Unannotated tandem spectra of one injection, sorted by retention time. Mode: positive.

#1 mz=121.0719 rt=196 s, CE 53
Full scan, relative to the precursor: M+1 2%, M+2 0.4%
61.0400; 100

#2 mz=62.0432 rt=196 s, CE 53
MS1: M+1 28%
50.5270; 1
58.0754; 2
58.3446; 1
62.0433; 100

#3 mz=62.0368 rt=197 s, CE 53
53.1362; 2
57.2212; 2
59.2499; 2
62.0370; 100

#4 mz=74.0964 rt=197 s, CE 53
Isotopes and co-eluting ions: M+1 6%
74.0603; 3
74.0965; 100

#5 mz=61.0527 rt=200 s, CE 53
61.0400; 100

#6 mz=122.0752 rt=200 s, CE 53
61.0400; 100
62.0370; 42
62.0433; 61
75.0756; 3

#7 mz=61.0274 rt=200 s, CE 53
61.0399; 100

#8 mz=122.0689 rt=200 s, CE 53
61.0400; 100
62.0370; 41
62.0433; 63
75.0758; 3

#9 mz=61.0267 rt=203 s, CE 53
61.0400; 100

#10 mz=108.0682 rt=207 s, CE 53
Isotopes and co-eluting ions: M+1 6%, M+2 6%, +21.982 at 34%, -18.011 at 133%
63.0000; 45
85.0246; 25
92.0009; 100

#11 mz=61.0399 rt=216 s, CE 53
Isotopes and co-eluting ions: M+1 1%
61.0400; 100
61.0844; 3

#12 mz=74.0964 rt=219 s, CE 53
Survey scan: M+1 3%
53.0439; 3
74.0965; 100

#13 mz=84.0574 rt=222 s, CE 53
54.9169; 47
56.0498; 100
69.9236; 49
74.0967; 46

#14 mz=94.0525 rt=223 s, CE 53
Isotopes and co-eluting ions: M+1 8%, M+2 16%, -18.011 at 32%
52.0186; 100
68.0780; 56
92.0037; 75

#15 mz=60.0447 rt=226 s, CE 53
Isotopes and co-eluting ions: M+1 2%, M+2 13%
52.7812; 7
60.0447; 100

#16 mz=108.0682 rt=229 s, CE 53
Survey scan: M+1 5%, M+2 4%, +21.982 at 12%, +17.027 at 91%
55.1371; 68
83.7415; 79
86.7251; 68
92.0043; 100

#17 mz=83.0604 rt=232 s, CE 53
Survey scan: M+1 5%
51.9147; 68
83.0606; 100

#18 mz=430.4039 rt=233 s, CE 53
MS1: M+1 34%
55.0546; 55
67.0542; 38
69.0700; 42
70.0652; 27
79.0543; 34
81.0697; 52
84.0809; 100
91.0543; 67
92.9921; 29
95.0495; 31
105.0699; 48
110.0963; 43
119.0865; 37
136.1132; 32
225.2416; 39
258.2206; 40
262.2162; 44
263.2202; 82
377.7871; 33

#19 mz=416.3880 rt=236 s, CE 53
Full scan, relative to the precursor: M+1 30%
55.0545; 7
56.0180; 2
69.0777; 2
79.0542; 5
83.0853; 3
84.0809; 6
91.0543; 8
92.0016; 7
93.0698; 5
95.0494; 2
104.0832; 3
105.0698; 6
107.0855; 3
110.0963; 5
122.0962; 3
141.0509; 3
187.1476; 3
210.2227; 6
262.2163; 8
416.3888; 100

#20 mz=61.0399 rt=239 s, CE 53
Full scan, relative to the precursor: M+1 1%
54.0189; 2
61.0399; 100

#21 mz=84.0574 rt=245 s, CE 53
56.0498; 100
56.9342; 45

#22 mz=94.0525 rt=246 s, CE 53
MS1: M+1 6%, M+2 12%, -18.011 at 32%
53.9309; 80
89.0808; 100
90.8650; 93
92.0841; 93

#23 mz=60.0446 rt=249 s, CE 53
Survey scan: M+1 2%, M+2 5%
60.0447; 20
60.0811; 100

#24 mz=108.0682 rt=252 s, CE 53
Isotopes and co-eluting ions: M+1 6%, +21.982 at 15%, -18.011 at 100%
55.0511; 21
77.8933; 25
92.0020; 100

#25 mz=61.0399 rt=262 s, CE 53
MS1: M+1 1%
53.9733; 3
55.2530; 3
61.0399; 100

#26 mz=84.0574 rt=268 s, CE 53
56.0498; 100

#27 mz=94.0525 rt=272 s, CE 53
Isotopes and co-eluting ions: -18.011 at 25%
52.0186; 82
75.8990; 80
94.0523; 100

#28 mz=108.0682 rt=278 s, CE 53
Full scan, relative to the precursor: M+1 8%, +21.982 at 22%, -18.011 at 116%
62.9999; 100
94.8631; 84

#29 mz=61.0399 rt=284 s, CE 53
58.7151; 4
61.0400; 100

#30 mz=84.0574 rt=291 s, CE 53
56.0500; 100

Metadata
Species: Mus musculus
Instrument: Thermo Q Exactive Orbitrap
Dose: 3 µg per mouse
Material: duodenum intestinal content
Time: 4 h after injection
Treatment: intracerebroventricular leptin
This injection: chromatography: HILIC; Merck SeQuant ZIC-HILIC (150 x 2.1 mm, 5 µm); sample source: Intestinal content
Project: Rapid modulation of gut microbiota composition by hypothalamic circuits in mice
